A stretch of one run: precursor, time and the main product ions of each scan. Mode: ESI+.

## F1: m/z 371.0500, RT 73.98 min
[128.962, 109] | [147.014, 134] | [161.063, 85] | [195.009, 202] | [241.172, 115] | [244.183, 100] | [258.297, 85] | [259.168, 380] | [274.228, 81] | [288.331, 114] | [311.103, 89] | [328.987, 999] | [353.160, 263] | [355.028, 162]

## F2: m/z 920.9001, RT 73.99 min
[106.846, 53] | [134.913, 61] | [184.073, 999] | [289.322, 62] | [295.956, 76] | [484.927, 55] | [565.111, 58] | [721.928, 53] | [747.224, 62] | [795.290, 76]

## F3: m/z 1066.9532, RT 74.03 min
[654.024, 78] | [681.674, 69] | [691.666, 114] | [717.768, 218] | [745.816, 297] | [765.825, 184] | [767.673, 63] | [993.159, 72] | [1006.828, 135] | [1009.185, 70] | [1010.074, 127] | [1011.027, 119] | [1048.977, 999] | [1050.027, 934]

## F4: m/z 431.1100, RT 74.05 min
[98.984, 999] | [208.953, 321] | [210.950, 150] | [320.919, 47] | [343.016, 40] | [361.026, 65]

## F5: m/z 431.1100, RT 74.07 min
[208.945, 89] | [210.989, 59] | [237.038, 999] | [318.870, 446] | [319.924, 48] | [320.875, 945] | [321.811, 64] | [343.007, 152] | [371.201, 56] | [412.268, 73] | [413.246, 354] | [414.288, 53]

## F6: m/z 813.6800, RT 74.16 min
[184.020, 999] | [628.683, 138] | [768.073, 42] | [777.844, 42] | [795.768, 607] | [796.815, 69]

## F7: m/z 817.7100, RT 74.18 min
[184.036, 999] | [184.996, 115] | [186.034, 56] | [757.571, 45] | [799.034, 100] | [799.802, 425] | [800.744, 66]

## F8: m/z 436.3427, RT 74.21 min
[100.085, 246] | [390.355, 41] | [391.299, 999] | [418.366, 193] | [419.261, 51]

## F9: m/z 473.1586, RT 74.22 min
[103.076, 47] | [116.968, 209] | [195.036, 999] | [237.083, 410] | [417.219, 70]

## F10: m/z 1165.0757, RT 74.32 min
[600.679, 74] | [898.193, 61] | [1023.283, 73] | [1077.285, 59] | [1105.506, 68] | [1106.327, 58] | [1107.250, 60] | [1108.348, 80] | [1109.245, 89] | [1120.247, 63] | [1131.331, 83] | [1147.353, 273] | [1148.272, 999] | [1149.240, 421]

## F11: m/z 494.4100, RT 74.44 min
[439.238, 446] | [448.343, 214] | [449.396, 999] | [450.045, 52] | [476.470, 240] | [477.436, 77]

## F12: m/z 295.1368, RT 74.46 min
[123.056, 125] | [137.095, 78] | [149.068, 98] | [177.148, 60] | [183.116, 64] | [221.105, 94] | [235.134, 128] | [237.010, 425] | [249.181, 158] | [253.099, 92] | [259.217, 159] | [267.272, 66] | [277.157, 999] | [278.026, 118]

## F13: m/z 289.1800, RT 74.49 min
[106.046, 370] | [107.069, 210] | [136.942, 71] | [161.073, 76] | [201.179, 67] | [225.077, 78] | [228.254, 108] | [229.090, 388] | [230.094, 108] | [231.168, 72] | [247.223, 88] | [253.273, 119] | [271.150, 999] | [272.200, 226]

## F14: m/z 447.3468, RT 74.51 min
[85.102, 182] | [99.096, 133] | [141.032, 596] | [148.933, 45] | [289.055, 999] | [307.125, 297]

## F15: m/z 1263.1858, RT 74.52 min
[341.377, 87] | [381.395, 70] | [409.387, 61] | [463.671, 56] | [477.527, 93] | [545.690, 75] | [761.830, 72] | [817.909, 115] | [823.910, 59] | [917.927, 88] | [1090.227, 71] | [1096.071, 63] | [1245.708, 264] | [1246.371, 999]

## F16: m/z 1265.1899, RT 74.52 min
[668.766, 53] | [682.707, 53] | [739.771, 42] | [750.801, 59] | [819.904, 72] | [892.401, 44] | [955.960, 47] | [1092.077, 46] | [1098.209, 51] | [1166.305, 80] | [1205.320, 50] | [1246.413, 51] | [1247.554, 264] | [1248.264, 999]

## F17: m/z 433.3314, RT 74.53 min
[85.109, 306] | [127.058, 617] | [141.093, 702] | [148.927, 189] | [275.060, 999] | [289.094, 991] | [293.159, 271] | [307.244, 253] | [318.958, 49] | [320.927, 345] | [322.925, 273] | [415.444, 166]

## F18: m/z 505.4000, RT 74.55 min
[283.070, 45] | [417.378, 72] | [429.346, 46] | [442.365, 52] | [445.341, 106] | [447.291, 157] | [459.341, 59] | [460.335, 246] | [463.458, 54] | [469.296, 132] | [486.698, 69] | [487.411, 999] | [488.429, 220] | [497.162, 82]

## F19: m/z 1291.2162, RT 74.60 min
[659.753, 124] | [798.734, 136] | [802.947, 144] | [938.146, 113] | [943.874, 112] | [1217.321, 162] | [1231.551, 321] | [1233.312, 152] | [1247.279, 240] | [1255.611, 94] | [1272.380, 342] | [1273.371, 999] | [1274.546, 161] | [1288.318, 122]

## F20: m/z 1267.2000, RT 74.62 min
[821.991, 63] | [834.842, 57] | [941.190, 60] | [1094.281, 100] | [1178.425, 60] | [1206.547, 68] | [1207.863, 68] | [1222.618, 57] | [1223.323, 53] | [1225.642, 62] | [1237.163, 95] | [1248.643, 153] | [1249.542, 337] | [1250.288, 999]

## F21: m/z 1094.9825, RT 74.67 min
[609.576, 62] | [773.615, 102] | [793.898, 102] | [995.827, 58] | [1035.388, 78] | [1039.140, 108] | [1049.638, 107] | [1050.767, 104] | [1059.445, 84] | [1060.234, 62] | [1063.126, 67] | [1076.257, 304] | [1077.210, 999] | [1078.103, 235]

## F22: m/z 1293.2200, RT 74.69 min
[814.725, 70] | [817.960, 52] | [1011.889, 74] | [1041.993, 179] | [1082.192, 110] | [1110.225, 63] | [1111.890, 54] | [1152.611, 56] | [1233.521, 199] | [1246.302, 52] | [1258.418, 70] | [1274.475, 102] | [1275.469, 999] | [1276.616, 265]

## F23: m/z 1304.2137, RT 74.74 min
[910.393, 82] | [996.863, 78] | [1127.065, 61] | [1178.581, 57] | [1243.079, 57] | [1244.404, 291] | [1246.625, 102] | [1258.631, 71] | [1263.497, 58] | [1268.346, 178] | [1269.367, 54] | [1285.794, 122] | [1286.485, 999] | [1287.396, 106]

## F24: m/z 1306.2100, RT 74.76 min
[674.774, 58] | [1131.389, 61] | [1151.474, 82] | [1218.477, 64] | [1242.444, 103] | [1246.376, 174] | [1247.468, 133] | [1250.341, 81] | [1260.459, 108] | [1261.401, 68] | [1270.172, 184] | [1287.490, 282] | [1288.456, 999] | [1292.266, 70]

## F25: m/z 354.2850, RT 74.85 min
[103.073, 999] | [175.052, 688] | [336.414, 82] | [337.241, 303]

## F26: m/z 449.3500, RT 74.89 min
[85.106, 192] | [99.111, 219] | [100.112, 108] | [141.087, 764] | [142.082, 688] | [143.062, 160] | [289.090, 364] | [290.168, 999] | [291.159, 937] | [308.244, 277] | [309.194, 355] | [391.351, 91] | [431.403, 664] | [432.318, 95]

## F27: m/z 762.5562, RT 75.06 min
[184.028, 446] | [607.502, 112] | [663.476, 999] | [744.056, 43] | [744.770, 160] | [745.879, 100]

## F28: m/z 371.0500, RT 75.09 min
[116.968, 151] | [195.036, 999] | [268.950, 84] | [310.997, 111] | [329.008, 113] | [353.044, 46] | [371.055, 59]

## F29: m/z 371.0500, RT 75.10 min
[129.078, 163] | [146.985, 141] | [195.088, 233] | [241.098, 170] | [259.187, 533] | [295.063, 127] | [311.125, 126] | [325.283, 63] | [329.054, 999] | [329.727, 57] | [352.338, 84] | [353.217, 356] | [354.256, 71] | [355.131, 267]

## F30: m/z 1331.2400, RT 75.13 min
[341.236, 53] | [461.551, 47] | [475.341, 50] | [477.545, 62] | [489.697, 43] | [543.699, 58] | [954.025, 60] | [1090.124, 45] | [1122.213, 53] | [1158.200, 54] | [1312.881, 117] | [1314.310, 999]

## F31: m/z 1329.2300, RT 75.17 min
[503.508, 102] | [871.988, 153] | [1072.878, 119] | [1094.114, 154] | [1166.987, 166] | [1208.514, 107] | [1230.176, 128] | [1257.401, 174] | [1270.102, 118] | [1294.463, 178] | [1298.124, 119] | [1310.363, 257] | [1311.376, 999] | [1320.482, 159]

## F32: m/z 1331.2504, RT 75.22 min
[327.382, 50] | [382.702, 51] | [656.796, 50] | [902.041, 41] | [1166.250, 45] | [1234.210, 69] | [1273.948, 60] | [1316.380, 999]

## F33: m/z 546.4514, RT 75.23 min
[447.353, 999] | [528.455, 178] | [529.376, 261]

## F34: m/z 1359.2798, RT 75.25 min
[599.116, 71] | [601.127, 140] | [783.360, 106] | [1246.583, 74] | [1250.500, 65] | [1272.502, 177] | [1274.840, 90] | [1299.897, 111] | [1300.499, 142] | [1302.428, 110] | [1324.084, 72] | [1325.072, 230] | [1342.474, 999] | [1343.597, 137]

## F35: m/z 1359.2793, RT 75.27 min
[327.399, 212] | [727.871, 317] | [805.758, 187] | [888.218, 256] | [1153.237, 246] | [1243.496, 221] | [1285.276, 263] | [1299.352, 149] | [1301.557, 292] | [1309.437, 483] | [1317.539, 272] | [1332.399, 247] | [1341.450, 999] | [1342.661, 229]

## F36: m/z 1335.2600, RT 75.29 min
[407.466, 56] | [417.370, 76] | [562.532, 54] | [804.020, 50] | [873.023, 79] | [972.016, 71] | [1203.408, 88] | [1275.390, 89] | [1277.208, 51] | [1291.283, 124] | [1293.698, 96] | [1316.905, 169] | [1317.552, 447] | [1318.385, 999]

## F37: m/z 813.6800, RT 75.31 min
[184.033, 999] | [628.617, 140] | [795.123, 61] | [795.778, 421] | [796.732, 64]

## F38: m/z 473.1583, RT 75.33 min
[103.076, 55] | [116.968, 202] | [195.036, 999] | [237.083, 445] | [361.160, 42] | [417.219, 55]

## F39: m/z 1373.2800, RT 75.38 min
[347.304, 217] | [660.794, 188] | [727.777, 181] | [738.842, 273] | [1014.132, 357] | [1273.549, 177] | [1303.915, 475] | [1315.603, 238] | [1322.309, 332] | [1327.324, 265] | [1330.435, 392] | [1336.639, 152] | [1337.330, 138] | [1355.572, 999]

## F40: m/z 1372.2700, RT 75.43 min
[467.267, 116] | [1146.401, 144] | [1284.440, 109] | [1303.342, 112] | [1308.160, 220] | [1323.935, 164] | [1325.519, 153] | [1330.099, 110] | [1340.352, 251] | [1342.206, 138] | [1344.499, 148] | [1354.392, 999] | [1355.054, 147] | [1355.865, 206]

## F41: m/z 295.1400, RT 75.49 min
[122.982, 82] | [149.105, 88] | [179.153, 43] | [211.096, 41] | [221.161, 47] | [235.056, 150] | [237.043, 436] | [238.125, 59] | [249.098, 88] | [253.133, 67] | [259.211, 151] | [267.251, 43] | [277.176, 999] | [278.125, 84]

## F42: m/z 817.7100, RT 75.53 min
[183.981, 999] | [184.935, 116] | [186.069, 54] | [757.704, 43] | [799.077, 65] | [799.767, 236] | [800.728, 61]

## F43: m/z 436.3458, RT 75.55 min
[100.114, 364] | [391.276, 999] | [391.995, 47] | [418.354, 147] | [419.403, 44]

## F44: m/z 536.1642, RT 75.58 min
[100.112, 164] | [149.045, 610] | [167.056, 122] | [221.085, 115] | [223.064, 110] | [225.043, 53] | [239.095, 59] | [281.052, 757] | [299.062, 999] | [326.966, 61] | [341.018, 93] | [344.977, 271] | [359.029, 152] | [415.037, 367]

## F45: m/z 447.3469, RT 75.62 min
[85.093, 184] | [99.101, 159] | [141.087, 693] | [148.962, 53] | [289.100, 999] | [307.177, 296]

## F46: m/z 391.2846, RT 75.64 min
[113.046, 332] | [148.952, 986] | [166.908, 186] | [260.960, 244] | [279.141, 999] | [373.250, 93]

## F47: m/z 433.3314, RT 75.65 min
[85.099, 337] | [127.044, 600] | [141.035, 678] | [148.933, 163] | [275.048, 999] | [289.063, 987] | [293.143, 283] | [307.154, 242] | [320.886, 354] | [322.897, 250] | [415.313, 199] | [416.219, 69]

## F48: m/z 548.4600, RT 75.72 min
[305.218, 83] | [448.362, 109] | [449.405, 388] | [475.403, 131] | [485.372, 127] | [488.465, 134] | [489.303, 91] | [490.456, 183] | [493.181, 93] | [503.417, 105] | [513.493, 104] | [529.717, 196] | [530.502, 999] | [531.425, 476]

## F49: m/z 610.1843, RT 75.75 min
[100.112, 92] | [149.045, 154] | [221.085, 252] | [239.095, 138] | [266.999, 45] | [281.052, 137] | [283.264, 42] | [285.010, 320] | [299.062, 203] | [344.977, 44] | [355.070, 999] | [400.985, 112] | [415.038, 94] | [418.997, 63]

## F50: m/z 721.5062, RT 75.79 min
[183.962, 247] | [489.324, 117] | [551.639, 79] | [657.579, 79] | [658.742, 89] | [661.517, 572] | [662.789, 99] | [663.819, 121] | [665.518, 90] | [675.877, 115] | [685.748, 100] | [702.851, 254] | [703.689, 999] | [704.691, 149]

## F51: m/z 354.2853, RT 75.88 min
[103.053, 999] | [175.076, 695] | [336.392, 71] | [337.213, 312]

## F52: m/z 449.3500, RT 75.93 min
[86.078, 161] | [99.090, 226] | [100.070, 112] | [141.097, 771] | [142.083, 679] | [143.100, 192] | [289.116, 426] | [290.180, 986] | [291.156, 999] | [308.223, 239] | [309.173, 333] | [389.238, 128] | [391.178, 123] | [431.399, 748]

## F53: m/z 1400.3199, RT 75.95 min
[341.348, 178] | [489.518, 132] | [503.663, 217] | [653.539, 188] | [667.673, 141] | [793.875, 137] | [885.537, 201] | [1034.068, 134] | [1041.280, 216] | [1262.738, 169] | [1305.329, 161] | [1373.327, 204] | [1382.167, 767] | [1383.263, 999]

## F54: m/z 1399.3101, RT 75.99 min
[461.437, 163] | [529.754, 171] | [599.615, 120] | [986.246, 159] | [1087.906, 215] | [1103.241, 145] | [1122.206, 121] | [1146.279, 576] | [1147.134, 160] | [1175.823, 128] | [1190.411, 184] | [1339.248, 159] | [1381.764, 668] | [1382.535, 999]

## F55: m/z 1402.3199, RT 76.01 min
[818.994, 216] | [901.980, 69] | [1011.965, 138] | [1089.207, 131] | [1149.847, 187] | [1161.275, 103] | [1174.801, 82] | [1180.229, 89] | [1215.466, 137] | [1342.477, 208] | [1356.442, 83] | [1367.614, 145] | [1384.717, 999] | [1385.499, 354]

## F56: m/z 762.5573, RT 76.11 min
[184.000, 349] | [607.389, 86] | [663.517, 999] | [744.830, 88]

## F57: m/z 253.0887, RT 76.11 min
[100.112, 70] | [108.927, 717] | [116.968, 65] | [126.937, 141] | [132.963, 200] | [150.974, 57] | [168.984, 999] | [195.036, 67] | [211.031, 147]

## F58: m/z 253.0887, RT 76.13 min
[168.982, 99] | [193.044, 173] | [195.049, 142] | [207.133, 73] | [210.976, 999] | [217.227, 109] | [235.147, 602]

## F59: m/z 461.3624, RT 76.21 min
[100.112, 101] | [101.116, 48] | [149.023, 999] | [387.172, 63]

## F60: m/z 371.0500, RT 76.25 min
[116.968, 143] | [195.036, 999] | [268.950, 80] | [310.997, 108] | [329.008, 110] | [353.044, 40] | [371.055, 54]

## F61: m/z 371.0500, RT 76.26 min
[128.968, 214] | [147.045, 178] | [194.980, 171] | [241.058, 234] | [259.131, 690] | [295.026, 99] | [311.110, 129] | [325.274, 45] | [326.241, 58] | [328.966, 999] | [352.290, 111] | [353.151, 469] | [354.190, 62] | [355.074, 346]

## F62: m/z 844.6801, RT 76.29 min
[184.013, 999] | [185.009, 70] | [808.696, 41] | [826.300, 48] | [827.012, 259]

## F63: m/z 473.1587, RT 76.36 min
[100.112, 45] | [103.076, 73] | [116.968, 201] | [195.036, 999] | [237.083, 362] | [361.157, 63] | [417.220, 84]

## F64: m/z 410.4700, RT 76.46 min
[100.075, 259] | [217.026, 158] | [311.260, 170] | [347.242, 71] | [350.320, 152] | [351.319, 85] | [352.241, 90] | [364.390, 57] | [365.382, 150] | [368.907, 116] | [374.419, 97] | [375.400, 110] | [392.358, 999] | [393.341, 601]

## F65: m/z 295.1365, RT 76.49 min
[122.987, 80] | [137.079, 93] | [149.052, 107] | [183.023, 52] | [207.164, 49] | [221.192, 49] | [235.154, 164] | [237.043, 776] | [239.214, 44] | [249.280, 92] | [253.213, 57] | [259.231, 153] | [277.128, 999] | [278.256, 81]

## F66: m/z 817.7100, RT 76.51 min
[184.016, 999] | [185.013, 153] | [186.043, 44] | [798.926, 87] | [799.778, 344] | [800.831, 80]

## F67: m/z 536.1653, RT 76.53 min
[100.112, 139] | [149.045, 574] | [167.056, 125] | [221.084, 118] | [223.064, 115] | [281.051, 803] | [299.062, 999] | [326.966, 64] | [341.019, 106] | [344.977, 253] | [359.029, 171] | [415.037, 456] | [417.857, 79] | [476.872, 69]

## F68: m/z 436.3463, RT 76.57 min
[100.097, 454] | [391.265, 999] | [418.341, 146] | [419.301, 43]

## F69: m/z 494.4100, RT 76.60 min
[439.245, 393] | [448.423, 213] | [449.387, 999] | [476.403, 203] | [477.431, 81]

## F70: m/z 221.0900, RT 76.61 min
[104.968, 33] | [116.968, 22] | [118.984, 314] | [132.999, 19] | [161.031, 298] | [179.042, 87] | [221.088, 999]

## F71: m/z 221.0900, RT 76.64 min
[111.105, 57] | [123.058, 81] | [133.117, 63] | [137.083, 57] | [161.109, 362] | [163.164, 157] | [165.191, 90] | [175.175, 160] | [177.204, 75] | [179.206, 95] | [185.213, 56] | [193.163, 178] | [203.108, 999] | [203.929, 60]

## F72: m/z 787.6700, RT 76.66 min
[183.985, 999] | [727.432, 80] | [729.613, 61] | [751.808, 88] | [769.084, 136] | [769.779, 665] | [770.830, 106]

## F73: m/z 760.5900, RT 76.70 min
[184.029, 999] | [281.061, 156] | [282.042, 68] | [283.134, 96] | [429.181, 79] | [431.210, 119] | [503.111, 82] | [504.180, 88] | [505.137, 200] | [619.771, 66] | [700.685, 42] | [742.693, 302] | [743.598, 130]

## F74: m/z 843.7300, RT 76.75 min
[183.950, 999] | [783.715, 87] | [807.765, 60] | [825.782, 719] | [826.753, 50]

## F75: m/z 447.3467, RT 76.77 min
[85.093, 173] | [99.054, 152] | [141.064, 706] | [148.952, 49] | [289.063, 999] | [307.131, 298]

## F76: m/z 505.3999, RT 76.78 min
[283.177, 129] | [431.403, 78] | [441.424, 52] | [443.080, 78] | [445.392, 133] | [447.237, 173] | [459.925, 141] | [469.505, 82] | [483.074, 64] | [487.426, 999] | [488.446, 340] | [489.071, 52] | [496.848, 259] | [497.555, 139]

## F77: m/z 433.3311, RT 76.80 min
[85.121, 299] | [99.081, 146] | [127.023, 614] | [141.040, 600] | [148.929, 159] | [275.064, 850] | [289.098, 999] | [293.147, 273] | [307.146, 260] | [318.914, 46] | [320.897, 345] | [322.899, 261] | [415.376, 191] | [416.319, 66]

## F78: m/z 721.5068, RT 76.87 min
[184.052, 604] | [185.014, 116] | [479.814, 99] | [605.569, 158] | [647.491, 105] | [661.606, 531] | [663.686, 141] | [664.619, 148] | [665.518, 109] | [676.699, 109] | [685.615, 233] | [686.761, 171] | [703.562, 999] | [704.648, 327]

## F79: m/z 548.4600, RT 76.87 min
[100.112, 999] | [101.116, 139] | [305.136, 49]

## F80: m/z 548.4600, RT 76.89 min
[305.065, 125] | [306.231, 124] | [418.287, 163] | [448.441, 208] | [449.427, 504] | [475.402, 126] | [485.302, 112] | [488.444, 129] | [490.444, 171] | [493.408, 92] | [503.510, 185] | [513.358, 110] | [530.502, 999] | [531.530, 723]

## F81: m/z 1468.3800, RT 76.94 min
[433.430, 307] | [477.499, 383] | [637.680, 210] | [734.734, 842] | [918.783, 525] | [954.161, 238] | [1191.107, 479] | [1235.452, 338] | [1268.423, 190] | [1316.123, 254] | [1342.973, 800] | [1369.498, 380] | [1450.611, 999] | [1451.707, 153]

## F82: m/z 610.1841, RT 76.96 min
[100.112, 104] | [149.045, 213] | [221.084, 364] | [239.095, 170] | [266.999, 73] | [281.052, 184] | [283.263, 76] | [285.010, 478] | [299.062, 265] | [344.976, 87] | [355.070, 999] | [400.985, 148] | [415.037, 102] | [418.996, 86]

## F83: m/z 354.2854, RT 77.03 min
[103.079, 999] | [175.100, 743] | [337.254, 270]

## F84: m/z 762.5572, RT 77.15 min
[184.017, 380] | [607.439, 76] | [663.487, 999] | [744.714, 87]

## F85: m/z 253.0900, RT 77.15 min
[100.112, 50] | [108.927, 405] | [116.968, 48] | [126.937, 116] | [132.963, 144] | [150.974, 42] | [168.984, 999] | [195.036, 61] | [211.031, 206]

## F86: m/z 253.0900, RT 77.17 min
[169.044, 82] | [193.045, 140] | [195.013, 149] | [197.147, 59] | [211.003, 999] | [211.768, 41] | [217.185, 74] | [225.170, 45] | [235.170, 469]

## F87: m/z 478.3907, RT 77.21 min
[433.303, 999] | [460.366, 175] | [461.293, 63]

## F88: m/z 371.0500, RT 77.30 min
[128.981, 244] | [147.007, 217] | [195.008, 215] | [237.010, 43] | [241.128, 265] | [259.123, 955] | [295.005, 124] | [311.252, 83] | [328.990, 999] | [335.195, 51] | [352.253, 119] | [353.215, 480] | [354.241, 73] | [355.081, 450]

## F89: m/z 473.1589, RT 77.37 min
[100.113, 49] | [103.075, 101] | [116.968, 164] | [195.036, 999] | [237.083, 361] | [361.157, 79] | [417.220, 112]

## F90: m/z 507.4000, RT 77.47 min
[447.339, 103] | [448.386, 89] | [449.659, 129] | [461.429, 139] | [462.358, 999] | [463.342, 44] | [471.396, 112] | [489.401, 674] | [490.380, 116]

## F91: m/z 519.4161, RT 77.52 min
[281.058, 59] | [420.382, 120] | [431.311, 70] | [445.470, 69] | [459.419, 234] | [461.366, 199] | [473.407, 83] | [474.408, 88] | [475.454, 60] | [477.505, 52] | [483.437, 120] | [500.536, 160] | [501.494, 999] | [502.518, 245]

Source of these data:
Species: Mus musculus
Instrument: LTQ Orbitrap Velos
Sample: time: 4 days; material: lung; method: lipidomics LC-MS/MS positive mode, LTQ Orbitrap Velos
Project: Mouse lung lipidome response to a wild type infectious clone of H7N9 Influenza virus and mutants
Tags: omics, lipidomics, H7N9
Accession: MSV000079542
